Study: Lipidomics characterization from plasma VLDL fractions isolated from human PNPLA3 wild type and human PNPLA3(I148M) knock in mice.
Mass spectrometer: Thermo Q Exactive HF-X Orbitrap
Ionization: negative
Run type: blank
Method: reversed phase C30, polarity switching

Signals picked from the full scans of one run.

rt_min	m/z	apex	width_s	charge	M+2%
15.05	506.8723	8.3e4	7	-	-
15.05	777.6354	8.2e4	11	-	-
15.05	355.0874	8.2e4	13	-	-
15.06	208.0727	8.6e4	82	-	-
15.06	456.8983	7.5e4	11	-	-
15.06	472.9362	7.4e4	7	-	-
15.07	249.9631	1.3e5	12	-	-
15.07	209.1543	8.5e4	38	-	-
15.07	288.9366	8.5e4	19	-	-
15.07	245.9892	7.7e4	9	-	-
15.07	346.9969	6.6e4	7	-	-
15.07	586.8378	6.5e4	14	-	-
15.11	280.0899	7.1e4	6	-	-
15.12	358.0869	7.7e4	20	-	-
15.12	439.8892	6.4e4	12	-	-
15.13	365.8847	8.7e4	20	-	-
15.13	237.9311	8.0e4	16	-	-
15.15	216.1179	1.0e5	27	-	-
15.15	350.8678	8.7e4	19	-	-
15.15	247.7951	8.4e4	16	-	-
15.18	301.1150	7.5e4	8	-	-
15.19	352.8546	2.0e5	5	-	-
15.19	224.8963	1.5e5	14	-	-
15.19	562.8745	8.0e4	19	-	-
15.19	372.1274	7.6e4	18	-	-
15.19	758.9417	7.3e4	4	-	-
15.21	353.9550	1.2e5	58	-	-
15.22	567.5372	9.4e4	23	-	-
15.22	301.5246	7.5e4	12	-	-
15.22	737.5802	7.3e4	8	-	-
15.22	710.6510	6.3e4	8	-	-
15.24	287.0993	1.1e5	31	-	-
15.24	349.8752	8.8e4	44	-	-
15.24	640.8112	8.4e4	12	-	-
15.25	248.9368	2.1e5	17	-	-
15.25	536.8641	7.2e4	10	-	-
15.27	249.0234	1.6e5	17	-	-
15.27	249.9640	1.4e5	12	-	-
15.28	500.9066	6.8e4	14	-	-
15.30	249.2195	1.2e5	36	-	-
15.30	235.9332	8.5e4	10	-	-
15.31	362.9416	1.1e5	10	-	-
15.31	472.9359	7.4e4	8	-	-
15.31	482.9577	6.8e4	14	-	-
15.33	1566.9641	1.1e5	22	-	-
15.33	250.1603	1.0e5	33	-	-
15.33	492.8562	6.3e4	6	-	-
15.34	369.1033	9.1e4	22	-	-
15.34	357.1533	7.9e4	20	-	-
15.34	222.8784	6.7e4	9	-	-
15.34	346.9977	6.1e4	13	-	-
15.36	249.9639	1.4e5	4	-	-
15.36	330.1122	8.4e4	10	-	-
15.36	237.0757	8.3e4	30	-	-
15.36	282.9430	7.4e4	14	-	-
15.36	556.8746	6.7e4	5	-	-
15.37	1666.9562	9.6e4	29	-	-
15.39	223.0285	1.9e5	6	-	-
15.39	239.0596	1.4e5	6	-	-
15.39	248.9325	1.3e5	12	-	-
15.39	313.0791	1.1e5	4	-	-
15.39	469.4266	9.6e4	44	-	-
15.40	758.9419	9.8e4	9	-	-
15.40	482.4662	8.6e4	10	-	-
15.40	236.1058	7.1e4	13	-	-
15.41	610.8424	7.9e4	20	-	-
15.43	249.2133	1.8e5	28	-	-
15.43	440.4196	7.9e4	36	-	-
15.43	212.9649	7.7e4	11	-	-
15.44	468.4511	7.8e4	14	-	-
15.46	288.9365	1.1e5	13	-	-
15.47	439.8891	1.1e5	11	-	-
15.47	770.9619	8.8e4	25	-	-
15.47	204.9404	7.4e4	6	-	-
15.47	317.0969	6.7e4	6	-	-
15.49	355.0874	9.8e4	11	-	-
15.49	209.1543	7.9e4	36	-	-
15.49	525.4710	7.7e4	8	-	-
15.49	772.9581	7.2e4	5	-	-
15.50	329.1586	7.7e4	39	-	-
15.50	588.8356	6.6e4	9	-	-
15.52	280.0901	8.9e4	35	-	-
15.52	1265.9802	6.1e4	6	-	-
15.53	242.1767	1.2e5	220	-	-
15.53	312.9112	1.1e5	24	-	-
15.53	500.4395	9.7e4	16	-	-
15.53	290.1196	8.0e4	16	-	-
15.53	506.8725	7.1e4	4	-	-
15.55	262.9898	1.1e5	26	-	-
15.55	365.8846	8.0e4	15	-	-
15.55	562.8748	7.0e4	11	-	-
15.55	658.8202	6.1e4	15	-	-
15.56	357.1167	1.0e5	27	-	-
15.56	372.1275	7.4e4	21	-	-
15.56	497.4399	7.1e4	18	-	-
15.56	414.1246	6.0e4	11	-	-
15.58	224.8949	1.5e5	13	-	-
15.58	237.9310	8.4e4	43	-	-
15.58	246.9777	8.2e4	11	-	-
15.58	350.8677	7.7e4	16	-	-
15.58	702.5882	6.5e4	9	-	-
15.58	500.9066	6.3e4	7	-	-
15.61	484.4463	1.1e5	81	-	-
15.63	248.9372	1.9e5	21	-	-
15.65	582.8823	7.6e4	12	-	-
15.66	249.9640	1.5e5	22	-	-
15.66	245.9892	1.1e5	34	-	-
15.66	339.9045	8.0e4	21	-	-
15.68	550.8807	1.1e5	51	-	-
15.68	1007.8970	1.1e5	5	-	-
15.68	556.5012	9.5e4	40	-	-
15.68	235.9193	9.3e4	42	-	-
15.68	469.4269	7.1e4	13	-	-
15.69	253.1449	9.9e4	27	-	-
15.69	793.6300	9.6e4	8	-	-
15.69	920.9533	8.7e4	9	-	-
15.71	699.4984	1.1e5	37	-	-
15.71	482.9578	8.8e4	18	-	-
15.71	758.9435	8.2e4	4	-	-
15.72	357.1167	9.4e4	11	-	-
15.72	1096.8577	8.3e4	5	-	-
15.72	472.9362	8.2e4	19	-	-
15.74	514.8939	1.1e5	38	-	-
15.74	652.8296	1.1e5	25	-	-
15.74	365.8847	9.8e4	18	-	-
15.75	1666.9593	7.2e4	4	-	-
15.77	685.5900	1.9e5	11	-	-
15.77	454.4358	8.4e4	20	-	-
15.77	757.6490	6.5e4	8	-	-
15.78	260.9160	1.0e5	14	-	-
15.78	640.8105	9.3e4	30	-	-
15.78	525.4708	8.7e4	15	-	-
15.78	1265.9820	8.5e4	6	-	-
15.78	342.0536	6.1e4	10	-	-
15.78	212.9649	6.1e4	5	-	-
15.80	224.8979	1.6e5	42	-	-
15.80	288.9366	9.6e4	36	-	-
15.80	301.5252	7.5e4	25	-	-
15.81	500.9067	1.1e5	8	-	-
15.81	249.1164	1.1e5	20	-	-
15.81	794.9522	1.1e5	13	-	-
15.81	686.5939	1.0e5	8	-	-
15.81	301.1153	9.2e4	27	-	-
15.81	482.4666	8.6e4	11	-	-
15.81	552.9425	7.7e4	18	-	-
15.83	249.9639	1.4e5	7	-	-
15.83	231.0485	9.8e4	10	-	-
15.83	1007.8989	8.6e4	18	-	-
15.83	1566.9647	7.1e4	8	-	-
15.83	239.0672	6.6e4	9	-	-
15.83	737.5828	6.5e4	9	-	-
15.84	352.8545	1.9e5	8	-	-
15.84	540.5096	6.5e4	6	-	-
15.85	349.8753	7.8e4	14	-	-
15.85	306.9194	7.6e4	6	-	-
15.85	414.1248	6.8e4	11	-	-
15.85	292.0905	5.9e4	6	-	-
15.87	278.1112	9.5e4	17	-	-
15.90	369.1033	6.8e4	20	-	-
15.91	253.1450	1.1e5	12	-	-
15.91	218.0782	8.4e4	13	-	-
15.93	249.9636	1.4e5	4	-	-
15.93	439.8894	9.9e4	47	-	-
15.94	248.9326	1.2e5	12	-	-
15.94	468.4511	9.3e4	11	-	-
15.96	249.2202	9.8e4	8	-	-
15.97	249.2141	1.5e5	16	-	-
15.97	304.9146	1.4e5	187	-	-
15.97	357.1161	1.1e5	8	-	-
15.97	248.7755	8.9e4	15	-	-
15.97	634.8819	7.4e4	9	-	-
15.99	287.0993	1.1e5	26	-	-
16.00	568.8932	1.1e5	67	-	-
16.00	471.9435	1.0e5	89	-	-
16.00	357.1532	1.0e5	24	-	-
16.00	230.0416	8.1e4	42	-	-
16.00	288.1406	6.5e4	5	-	-
16.02	249.9630	1.2e5	24	-	-
16.02	793.6304	1.1e5	66	-	-
16.02	469.4268	9.8e4	20	-	-
16.02	411.3853	8.8e4	41	-	-
16.02	590.8987	7.7e4	5	-	-
16.03	618.8679	1.7e5	43	-	-
16.03	236.1058	7.9e4	5	-	-
16.05	248.8295	1.3e5	60	-	-
16.05	243.0606	1.0e5	37	-	-
16.05	699.4983	1.0e5	41	-	-
16.05	639.5933	7.6e4	19	-	-
16.06	702.5876	8.7e4	26	-	-
16.08	225.8971	1.2e5	94	-	-
16.08	284.9430	1.1e5	75	-	-
16.08	710.6519	9.8e4	8	-	-
16.09	292.0902	7.7e4	10	-	-
16.11	582.9094	1.3e5	24	-	-
16.11	920.9525	9.2e4	10	-	-
16.12	743.5962	1.4e5	20	-	-
16.12	482.9578	1.1e5	77	-	-
16.12	623.5995	7.2e4	9	-	-
16.12	466.9449	6.4e4	12	-	-
16.13	247.7947	1.0e5	21	-	-
